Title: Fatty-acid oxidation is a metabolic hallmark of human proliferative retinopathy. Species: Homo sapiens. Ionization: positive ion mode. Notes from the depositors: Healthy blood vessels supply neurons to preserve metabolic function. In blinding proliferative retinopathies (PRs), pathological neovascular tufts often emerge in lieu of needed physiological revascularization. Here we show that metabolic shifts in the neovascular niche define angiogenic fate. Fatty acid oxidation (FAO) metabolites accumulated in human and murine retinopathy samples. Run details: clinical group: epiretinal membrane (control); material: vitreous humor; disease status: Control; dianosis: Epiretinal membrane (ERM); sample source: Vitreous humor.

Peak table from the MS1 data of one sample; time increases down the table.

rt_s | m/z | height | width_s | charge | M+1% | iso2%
394 | 86.071 | 1.2e6 | 4 | - | - | -
394 | 146.154 | 2.7e5 | 4 | - | - | -
394 | 667.479 | 2.3e5 | 3 | 2 | 55 | -
394 | 250.104 | 1.7e5 | 3 | - | - | -
394 | 113.477 | 1.4e5 | 4 | - | - | -
394 | 358.310 | 1.4e5 | 4 | 2 | 50 | -
394 | 257.176 | 1.4e5 | 21 | - | - | -
394 | 151.097 | 1.2e5 | 51 | - | - | -
394 | 113.060 | 1.1e5 | 3 | - | - | -
394 | 111.092 | 1.1e5 | 18 | - | - | -
395 | 177.075 | 3.8e5 | 5 | - | - | -
395 | 228.122 | 1.6e5 | 4 | - | - | -
395 | 130.098 | 7.4e4 | 13 | - | - | -
396 | 152.022 | 3.7e5 | 6 | - | - | -
396 | 114.660 | 1.5e5 | 2 | - | - | -
396 | 173.081 | 9.8e4 | 44 | - | - | -
396 | 159.092 | 1.4e5 | 4 | - | - | -
396 | 449.371 | 7.0e4 | 4 | - | - | -
397 | 249.061 | 5.3e5 | 4 | 1 | 10 | -
397 | 357.348 | 1.9e5 | 4 | - | - | -
397 | 146.060 | 1.7e5 | 3 | - | - | -
397 | 195.102 | 1.1e5 | 13 | - | - | -
397 | 427.389 | 7.0e4 | 3 | - | - | -
398 | 87.055 | 5.3e5 | 27 | - | - | -
398 | 782.570 | 1.9e5 | 4 | 1 | 49 | -
398 | 227.079 | 1.7e5 | 4 | - | - | -
398 | 214.094 | 7.0e4 | 8 | - | - | -
399 | 146.980 | 7.0e5 | 13 | 1 | 4 | -
399 | 267.112 | 2.8e5 | 6 | 1 | 11 | -
399 | 265.090 | 1.1e5 | 8 | - | - | -
400 | 113.964 | 1.7e5 | 42 | - | - | -
400 | 139.988 | 6.9e4 | 2 | - | - | -
400 | 158.961 | 6.8e4 | 9 | - | - | -
400 | 146.092 | 5.1e5 | 4 | 1 | 4 | -
400 | 786.601 | 2.5e5 | 4 | 1 | 46 | -
400 | 784.586 | 1.1e5 | 4 | 1 | 44 | -
401 | 172.133 | 4.2e5 | 4 | - | - | -
401 | 80.948 | 2.8e5 | 11 | - | - | -
401 | 788.617 | 1.7e5 | 4 | 1 | 52 | 14
401 | 114.091 | 6.6e5 | 14 | - | - | -
401 | 190.144 | 1.5e5 | 4 | - | - | -
401 | 96.044 | 1.4e5 | 4 | - | - | -
401 | 184.145 | 1.3e5 | 13 | - | - | -
401 | 399.358 | 1.1e5 | 4 | 1 | 23 | -
401 | 155.154 | 1.1e5 | 5 | - | - | -
402 | 421.340 | 1.8e5 | 4 | 1 | 22 | -
402 | 760.585 | 1.3e6 | 4 | 1 | 48 | 12
402 | 758.570 | 4.6e5 | 4 | 1 | 42 | -
402 | 79.021 | 2.5e5 | 45 | - | - | -
402 | 119.086 | 7.6e4 | 44 | - | - | -
403 | 132.077 | 9.5e4 | 2 | - | - | -
403 | 364.121 | 7.7e4 | 7 | - | - | -
403 | 209.092 | 2.3e5 | 5 | 1 | 12 | -
403 | 102.074 | 1.1e5 | 36 | - | - | -
404 | 192.066 | 1.4e5 | 5 | - | - | -
404 | 279.174 | 9.0e4 | 5 | - | - | -
404 | 144.138 | 7.9e5 | 4 | 1 | 8 | -
404 | 329.316 | 2.7e5 | 4 | 1 | 19 | -
404 | 214.084 | 7.7e4 | 38 | - | - | -
405 | 102.128 | 4.9e5 | 5 | 1 | 6 | -
405 | 130.050 | 2.3e5 | 8 | - | - | -
405 | 203.053 | 1.8e5 | 13 | - | - | -
405 | 732.554 | 8.8e4 | 5 | 1 | 51 | -
405 | 319.167 | 1.3e5 | 5 | 1 | 18 | -
405 | 118.086 | 1.3e5 | 2 | - | - | -
405 | 162.113 | 1.1e5 | 3 | - | - | -
406 | 734.570 | 1.8e5 | 5 | 1 | 46 | 13
406 | 273.939 | 7.6e4 | 7 | - | - | -
407 | 135.003 | 6.4e5 | 13 | - | - | -
407 | 174.014 | 5.2e5 | 7 | - | - | -
407 | 234.928 | 1.2e5 | 9 | - | - | -
407 | 309.989 | 9.4e4 | 5 | - | - | -
407 | 242.001 | 6.9e4 | 5 | - | - | -
407 | 174.136 | 4.3e5 | 2 | - | - | -
407 | 525.288 | 8.0e4 | 5 | - | - | -
408 | 128.131 | 5.4e5 | 2 | - | - | -
408 | 218.100 | 3.4e5 | 2 | - | - | -
409 | 88.076 | 6.2e5 | 3 | 1 | 4 | -
409 | 393.309 | 5.4e5 | 4 | 1 | 19 | -
409 | 127.125 | 1.3e6 | 2 | - | - | -
409 | 371.327 | 2.3e5 | 4 | 1 | 20 | -
409 | 346.025 | 1.3e5 | 5 | - | - | -
409 | 205.068 | 7.1e4 | 18 | - | - | -
410 | 263.197 | 3.9e5 | 5 | 1 | 12 | -
410 | 131.049 | 2.4e5 | 4 | - | - | -
410 | 287.993 | 1.4e5 | 5 | - | - | -
410 | 190.086 | 9.5e4 | 4 | - | - | -
410 | 166.082 | 7.8e4 | 3 | - | - | -
410 | 266.011 | 7.2e4 | 5 | - | - | -
410 | 172.133 | 6.8e5 | 4 | 1 | 10 | 16
410 | 88.076 | 6.7e5 | 3 | - | - | -
410 | 149.060 | 4.7e5 | 4 | 1 | 11 | -
410 | 190.144 | 2.6e5 | 5 | - | - | -
410 | 405.161 | 2.1e5 | 4 | 1 | 17 | -
410 | 364.122 | 1.2e5 | 5 | - | - | -
410 | 188.068 | 1.2e5 | 4 | - | - | -
410 | 397.111 | 1.1e5 | 3 | - | - | -
410 | 166.090 | 1.1e5 | 4 | - | - | -
410 | 137.087 | 1.1e5 | 4 | - | - | -
410 | 103.054 | 1.1e5 | 4 | - | - | -
410 | 274.061 | 8.5e4 | 5 | - | - | -
410 | 473.149 | 7.6e4 | 4 | - | - | -
410 | 138.093 | 7.4e4 | 4 | - | - | -
411 | 157.110 | 2.3e5 | 4 | - | - | -
411 | 132.077 | 1.9e5 | 2 | - | - | -
411 | 196.118 | 1.7e5 | 3 | - | - | -
411 | 365.106 | 1.5e5 | 7 | - | - | -
411 | 175.119 | 1.4e5 | 2 | - | - | -
411 | 109.092 | 1.3e5 | 4 | - | - | -
411 | 162.113 | 1.1e5 | 2 | - | - | -
411 | 415.117 | 1.1e5 | 3 | - | - | -
411 | 172.124 | 8.8e4 | 4 | - | - | -
411 | 423.167 | 8.6e4 | 3 | - | - | -
411 | 110.098 | 8.5e4 | 4 | - | - | -
411 | 198.137 | 7.8e4 | 4 | - | - | -
411 | 226.024 | 7.4e4 | 4 | - | - | -
411 | 214.095 | 7.2e4 | 26 | - | - | -
411 | 215.089 | 7.0e4 | 43 | - | - | -
411 | 107.049 | 6.8e4 | 4 | - | - | -
411 | 121.084 | 8.0e5 | 5 | - | - | -
411 | 217.094 | 2.2e5 | 5 | - | - | -
411 | 126.118 | 1.3e5 | 5 | - | - | -
411 | 260.107 | 1.0e5 | 4 | - | - | -
411 | 156.104 | 9.3e4 | 4 | - | - | -
411 | 413.212 | 9.1e4 | 4 | - | - | -
411 | 462.147 | 8.5e4 | 44 | - | - | -
412 | 296.043 | 1.6e5 | 5 | 1 | 13 | -
412 | 354.075 | 1.3e5 | 5 | - | - | -
412 | 406.132 | 7.0e5 | 5 | 1 | 13 | -
413 | 421.156 | 7.3e4 | 3 | - | - | -
413 | 114.091 | 6.8e5 | 4 | - | - | -
414 | 301.285 | 7.6e5 | 4 | 1 | 15 | -
414 | 204.063 | 1.5e5 | 4 | - | - | -
414 | 118.065 | 4.9e5 | 21 | - | - | -
414 | 123.044 | 3.9e5 | 4 | - | - | -
414 | 303.988 | 2.3e5 | 4 | 1 | 12 | -
414 | 429.101 | 2.2e5 | 3 | 1 | 22 | -
414 | 119.049 | 1.7e5 | 4 | - | - | -
414 | 208.154 | 9.1e4 | 24 | - | - | -
415 | 122.096 | 3.3e5 | 5 | 1 | 8 | -
415 | 362.020 | 2.1e5 | 5 | 1 | 13 | -
415 | 147.044 | 2.0e5 | 5 | - | - | -
415 | 371.975 | 1.1e5 | 5 | - | - | -
415 | 294.033 | 8.5e4 | 4 | - | - | -
415 | 282.006 | 7.8e4 | 5 | - | - | -
415 | 242.019 | 7.1e4 | 4 | - | - | -
415 | 277.027 | 7.0e4 | 4 | - | - | -
415 | 116.107 | 1.5e5 | 42 | - | - | -
416 | 112.039 | 2.8e5 | 4 | - | - | -
416 | 439.963 | 9.2e4 | 5 | - | - | -
417 | 226.951 | 7.2e5 | 4 | - | - | -
418 | 174.149 | 1.1e6 | 4 | 1 | 9 | -
418 | 149.023 | 5.7e5 | 24 | - | - | -
418 | 250.178 | 2.2e5 | 42 | - | - | -
418 | 176.165 | 1.2e5 | 5 | - | - | -
419 | 365.278 | 7.0e5 | 5 | 1 | 18 | -
419 | 343.296 | 3.4e5 | 4 | 1 | 22 | -
420 | 124.087 | 1.3e6 | 7 | - | - | -
420 | 240.232 | 7.1e4 | 4 | - | - | -
420 | 144.982 | 9.8e5 | 18 | - | - | -
420 | 226.951 | 9.5e5 | 4 | - | - | -
420 | 304.894 | 3.5e5 | 25 | - | - | -
420 | 88.112 | 1.1e5 | 21 | - | - | -
420 | 224.012 | 7.0e4 | 40 | - | - | -
421 | 158.154 | 8.0e5 | 5 | 1 | 8 | -
421 | 114.091 | 6.7e5 | 19 | - | - | -
421 | 147.993 | 1.2e5 | 6 | - | - | -
421 | 90.977 | 4.0e5 | 19 | - | - | -
421 | 188.165 | 1.3e5 | 4 | - | - | -
422 | 569.315 | 7.0e4 | 5 | 1 | 25 | -
423 | 86.096 | 9.5e5 | 2 | - | - | -
423 | 149.023 | 5.4e5 | 10 | - | - | -
423 | 111.055 | 7.5e4 | 11 | - | - | -
423 | 90.091 | 1.1e6 | 4 | 1 | 4 | -
425 | 116.082 | 2.9e5 | 6 | - | - | -
425 | 389.984 | 1.5e5 | 6 | - | - | -
425 | 126.066 | 1.4e5 | 4 | - | - | -
425 | 133.105 | 7.3e5 | 5 | 1 | 6 | -
425 | 254.009 | 3.0e5 | 4 | 1 | 6 | -
425 | 321.996 | 2.1e5 | 5 | - | - | -
425 | 329.143 | 1.9e5 | 4 | 1 | 12 | -
425 | 397.130 | 1.3e5 | 4 | 1 | 16 | -
425 | 192.040 | 9.6e4 | 5 | - | - | -
425 | 244.053 | 9.3e4 | 5 | - | - | -
425 | 407.085 | 7.7e4 | 3 | - | - | -
425 | 339.098 | 7.7e4 | 3 | - | - | -
426 | 312.041 | 5.0e5 | 5 | 1 | 9 | -
426 | 263.197 | 2.7e5 | 4 | 1 | 14 | -
426 | 104.082 | 1.0e5 | 4 | - | - | -
426 | 232.027 | 9.2e4 | 4 | - | - | -
426 | 295.035 | 8.5e4 | 4 | - | - | -
426 | 475.073 | 7.3e4 | 3 | - | - | -
427 | 128.143 | 5.0e5 | 5 | 1 | 9 | -
427 | 273.254 | 1.1e5 | 4 | - | - | -
428 | 150.128 | 1.2e6 | 4 | 1 | 9 | -
429 | 170.027 | 9.0e4 | 3 | - | - | -
430 | 194.022 | 8.9e5 | 3 | 1 | 5 | 4
430 | 167.093 | 1.3e5 | 4 | - | - | -
430 | 156.138 | 7.0e4 | 5 | - | - | -
430 | 133.032 | 1.2e6 | 5 | 1 | 5 | 4
430 | 174.149 | 7.0e5 | 4 | 1 | 9 | -
430 | 104.053 | 5.0e5 | 4 | - | - | -
430 | 329.997 | 1.8e5 | 4 | 1 | 9 | -
430 | 271.965 | 1.0e5 | 5 | - | - | -
431 | 86.060 | 8.0e4 | 42 | - | - | -
431 | 89.071 | 8.0e4 | 42 | - | - | -
432 | 128.082 | 8.8e4 | 5 | - | - | -
432 | 203.223 | 2.1e5 | 32 | - | - | -
432 | 152.071 | 1.4e5 | 4 | - | - | -
432 | 124.112 | 1.1e5 | 40 | - | - | -
433 | 176.066 | 1.3e6 | 5 | 1 | 6 | -
433 | 226.952 | 1.0e6 | 3 | - | - | -
433 | 254.009 | 1.1e5 | 5 | - | - | -
434 | 608.386 | 1.3e6 | 4 | 1 | 26 | 5
434 | 75.093 | 7.2e4 | 6 | - | - | -
434 | 316.248 | 6.9e4 | 4 | - | - | -
435 | 149.023 | 5.9e5 | 8 | - | - | -
435 | 88.076 | 2.1e5 | 9 | - | - | -
435 | 130.109 | 1.3e5 | 39 | - | - | -
435 | 371.101 | 9.8e4 | 43 | - | - | -
435 | 445.120 | 9.2e4 | 60 | - | - | -
435 | 296.183 | 7.1e4 | 4 | - | - | -
436 | 236.907 | 1.1e5 | 22 | - | - | -
436 | 376.859 | 8.1e4 | 9 | - | - | -
436 | 144.982 | 7.5e5 | 6 | - | - | -
436 | 118.065 | 4.2e5 | 12 | - | - | -
436 | 312.041 | 4.0e5 | 6 | 1 | 9 | -
436 | 270.978 | 3.6e5 | 3 | - | - | -
436 | 116.107 | 1.9e5 | 4 | - | - | -
436 | 440.869 | 1.4e5 | 5 | - | - | -
436 | 314.233 | 1.0e5 | 4 | - | - | -
436 | 242.926 | 1.0e5 | 4 | - | - | -
436 | 115.087 | 9.1e4 | 4 | - | - | -
437 | 156.100 | 4.6e5 | 4 | 1 | 5 | -
437 | 104.107 | 3.3e5 | 4 | - | - | -
437 | 203.053 | 7.3e4 | 2 | - | - | -
437 | 126.066 | 1.9e5 | 3 | - | - | -
437 | 258.109 | 1.1e5 | 3 | - | - | -
437 | 170.027 | 9.8e4 | 9 | - | - | -
438 | 173.078 | 1.8e5 | 4 | - | - | -
438 | 725.557 | 1.3e5 | 4 | 1 | 49 | -
438 | 703.575 | 6.8e4 | 3 | - | - | -
438 | 217.105 | 1.3e5 | 3 | - | - | -
438 | 793.544 | 1.2e5 | 3 | 1 | 47 | -
439 | 226.944 | 1.3e6 | 5 | - | - | -
439 | 305.157 | 1.7e5 | 10 | - | - | -
439 | 261.131 | 1.5e5 | 3 | - | - | -
439 | 362.914 | 3.8e5 | 4 | - | - | -
440 | 132.003 | 1.1e6 | 6 | - | - | -
440 | 199.991 | 3.5e5 | 6 | - | - | -
440 | 107.727 | 1.7e5 | 6 | - | - | -
440 | 250.051 | 1.5e5 | 7 | - | - | -
440 | 229.959 | 1.1e5 | 5 | - | - | -
441 | 157.084 | 8.7e5 | 8 | - | - | -
441 | 129.052 | 3.0e5 | 14 | - | - | -
441 | 737.359 | 2.8e5 | 4 | - | - | -
441 | 93.203 | 2.3e5 | 5 | - | - | -
441 | 301.141 | 2.0e5 | 4 | - | - | -
441 | 171.099 | 1.3e5 | 5 | - | - | -
441 | 70.540 | 1.1e5 | 5 | - | - | -
441 | 158.737 | 1.1e5 | 4 | - | - | -
441 | 78.094 | 8.6e4 | 5 | - | - | -
441 | 93.202 | 6.8e4 | 5 | - | - | -
441 | 736.857 | 1.1e6 | 4 | - | - | -
441 | 70.540 | 4.5e5 | 5 | - | - | -
441 | 227.340 | 3.8e5 | 6 | - | - | -
441 | 78.094 | 3.4e5 | 5 | - | - | -
441 | 668.870 | 3.2e5 | 3 | - | - | -
441 | 771.352 | 3.0e5 | 5 | - | - | -
441 | 85.648 | 2.7e5 | 5 | - | - | -
441 | 226.565 | 2.3e5 | 6 | - | - | -
441 | 193.131 | 2.2e5 | 4 | - | - | -
441 | 159.192 | 1.6e5 | 6 | - | - | -
441 | 100.757 | 1.5e5 | 2 | - | - | -
441 | 226.562 | 1.2e5 | 6 | - | - | -
442 | 185.115 | 5.5e5 | 8 | - | - | -
442 | 239.089 | 3.1e5 | 5 | - | - | -
442 | 225.300 | 1.8e5 | 3 | - | - | -
442 | 90.730 | 1.6e5 | 5 | - | - | -
442 | 228.621 | 6.8e4 | 3 | - | - | -
442 | 236.071 | 1.0e6 | 5 | 1 | 7 | -
442 | 261.110 | 1.3e5 | 3 | - | - | -
442 | 669.371 | 7.1e4 | 3 | - | - | -
443 | 216.923 | 2.2e5 | 6 | - | - | -
443 | 136.048 | 1.3e5 | 3 | - | - | -
443 | 226.963 | 3.6e5 | 5 | - | - | -
443 | 657.367 | 3.5e5 | 4 | 1 | 26 | -
443 | 413.266 | 1.8e5 | 5 | - | - | -
443 | 186.118 | 1.2e5 | 7 | - | - | -
444 | 226.958 | 1.1e6 | 6 | - | - | -
444 | 158.968 | 5.3e5 | 6 | - | - | -
444 | 329.187 | 1.0e5 | 5 | - | - | -
444 | 261.131 | 1.9e5 | 6 | - | - | -
444 | 358.207 | 9.2e4 | 3 | - | - | -
444 | 340.178 | 7.5e4 | 3 | - | - | -
445 | 515.263 | 2.1e5 | 3 | - | - | -
445 | 270.123 | 1.6e5 | 4 | - | - | -
445 | 405.101 | 9.1e4 | 3 | - | - | -
445 | 124.112 | 7.5e4 | 8 | - | - | -
445 | 508.857 | 7.1e4 | 4 | - | - | -
445 | 210.053 | 9.8e5 | 4 | 1 | 12 | -
445 | 652.411 | 2.3e5 | 6 | 1 | 35 | -
445 | 473.089 | 2.3e5 | 4 | 1 | 15 | -
445 | 182.058 | 1.7e5 | 3 | - | - | -
445 | 326.709 | 1.6e5 | 4 | 2 | 31 | -
445 | 407.189 | 1.3e5 | 3 | - | - | -
445 | 429.171 | 1.2e5 | 2 | - | - | -
445 | 146.060 | 9.2e4 | 4 | - | - | -
445 | 288.217 | 7.0e4 | 3 | - | - | -
446 | 402.233 | 2.0e5 | 3 | - | - | -
446 | 318.196 | 9.2e4 | 4 | 2 | 28 | -
446 | 248.141 | 8.0e4 | 4 | - | - | -
446 | 541.076 | 7.9e4 | 3 | - | - | -
446 | 285.100 | 8.1e5 | 4 | 1 | 14 | 7
446 | 473.197 | 8.8e4 | 3 | - | - | -
447 | 446.260 | 4.1e5 | 3 | 1 | 20 | -
447 | 451.215 | 2.6e5 | 3 | 1 | 22 | -
447 | 173.079 | 1.9e5 | 9 | - | - | -
447 | 182.985 | 1.0e6 | 3 | - | - | -
447 | 83.060 | 6.2e5 | 6 | 1 | 4 | -
447 | 144.982 | 6.0e5 | 4 | - | - | -
447 | 170.096 | 8.8e4 | 8 | - | - | -
447 | 286.090 | 8.2e4 | 4 | - | - | -
447 | 214.084 | 6.7e4 | 3 | - | - | -
448 | 72.081 | 7.1e5 | 2 | - | - | -
448 | 118.065 | 4.4e5 | 7 | - | - | -
448 | 89.079 | 9.9e4 | 4 | - | - | -
448 | 236.907 | 6.8e4 | 9 | - | - | -
448 | 250.178 | 2.0e5 | 13 | 1 | 15 | -
448 | 421.106 | 8.5e4 | 3 | - | - | -
448 | 70.065 | 7.2e4 | 6 | - | - | -
449 | 126.136 | 8.0e5 | 2 | - | - | -
449 | 490.286 | 6.6e5 | 4 | 1 | 21 | -
449 | 495.241 | 2.1e5 | 3 | 1 | 27 | -
449 | 372.187 | 1.1e5 | 4 | - | - | -
449 | 148.087 | 9.7e4 | 15 | - | - | -
449 | 123.092 | 9.7e4 | 13 | - | - | -
449 | 489.093 | 8.3e4 | 3 | - | - | -
449 | 377.142 | 7.7e4 | 3 | - | - | -
449 | 80.131 | 1.3e6 | 2 | - | - | -
449 | 185.165 | 1.7e5 | 4 | - | - | -
449 | 214.085 | 7.8e4 | 6 | - | - | -
450 | 114.066 | 1.8e5 | 18 | - | - | -
450 | 163.053 | 5.4e5 | 3 | 1 | 8 | -
450 | 230.038 | 4.3e5 | 4 | - | - | -
450 | 501.988 | 3.7e5 | 5 | 1 | 13 | -
450 | 434.000 | 3.0e5 | 5 | 1 | 10 | -
450 | 416.213 | 2.4e5 | 3 | 1 | 15 | -
450 | 366.013 | 1.7e5 | 5 | - | - | -
450 | 421.168 | 1.1e5 | 3 | - | - | -
450 | 286.201 | 7.7e4 | 4 | - | - | -
450 | 773.937 | 7.1e4 | 5 | - | - | -
451 | 301.111 | 4.4e5 | 4 | 1 | 13 | -
451 | 573.061 | 1.8e5 | 4 | 1 | 14 | -
451 | 440.172 | 1.7e5 | 3 | - | - | -
451 | 569.975 | 1.5e5 | 5 | - | - | -
451 | 169.094 | 1.3e5 | 5 | - | - | -
451 | 637.962 | 9.4e4 | 6 | - | - | -
451 | 705.950 | 8.7e4 | 6 | - | - | -
451 | 508.160 | 7.8e4 | 3 | - | - | -
452 | 119.090 | 5.5e5 | 4 | 1 | 8 | -
452 | 309.161 | 4.9e5 | 4 | 1 | 9 | -
452 | 448.222 | 2.7e5 | 3 | 1 | 21 | -
452 | 445.136 | 1.9e5 | 4 | 1 | 14 | -
452 | 437.086 | 1.7e5 | 4 | - | - | -
452 | 505.074 | 1.7e5 | 4 | - | - | -
452 | 516.210 | 1.2e5 | 4 | - | - | -
452 | 652.185 | 1.2e5 | 3 | - | - | -
452 | 584.197 | 1.1e5 | 3 | - | - | -
452 | 162.054 | 7.8e4 | 4 | - | - | -
452 | 649.098 | 7.7e4 | 4 | - | - | -
452 | 644.134 | 7.5e4 | 3 | - | - | -
452 | 313.999 | 6.7e4 | 6 | - | - | -
452 | 385.199 | 5.9e5 | 4 | 1 | 11 | -
452 | 125.130 | 2.1e5 | 4 | - | - | -
452 | 581.111 | 1.9e5 | 4 | 1 | 20 | -
452 | 513.124 | 1.8e5 | 4 | - | - | -
452 | 456.273 | 1.8e5 | 3 | - | - | -
452 | 79.125 | 1.5e5 | 4 | - | - | -
452 | 228.196 | 1.0e5 | 14 | - | - | -
452 | 141.066 | 1.0e5 | 4 | - | - | -
452 | 578.025 | 9.2e4 | 5 | - | - | -
452 | 374.063 | 8.6e4 | 6 | - | - | -
452 | 660.235 | 8.5e4 | 2 | - | - | -
452 | 139.963 | 8.3e4 | 13 | - | - | -
452 | 214.095 | 7.8e4 | 13 | - | - | -
452 | 453.187 | 6.7e4 | 4 | - | - | -
453 | 534.312 | 8.4e5 | 4 | 1 | 20 | -
453 | 510.038 | 2.4e5 | 5 | 1 | 11 | -
453 | 238.088 | 2.1e5 | 5 | - | - | -
453 | 442.050 | 1.8e5 | 5 | - | - | -
453 | 539.268 | 1.6e5 | 3 | 1 | 28 | -
453 | 317.212 | 1.5e5 | 4 | - | - | -
453 | 178.024 | 1.1e5 | 6 | - | - | -
453 | 151.084 | 1.0e5 | 4 | - | - | -
453 | 524.260 | 9.3e4 | 3 | - | - | -
453 | 186.074 | 8.3e4 | 5 | - | - | -
453 | 521.174 | 7.8e4 | 3 | - | - | -
453 | 460.239 | 2.3e5 | 4 | 1 | 18 | -
453 | 202.180 | 2.1e5 | 4 | - | - | -
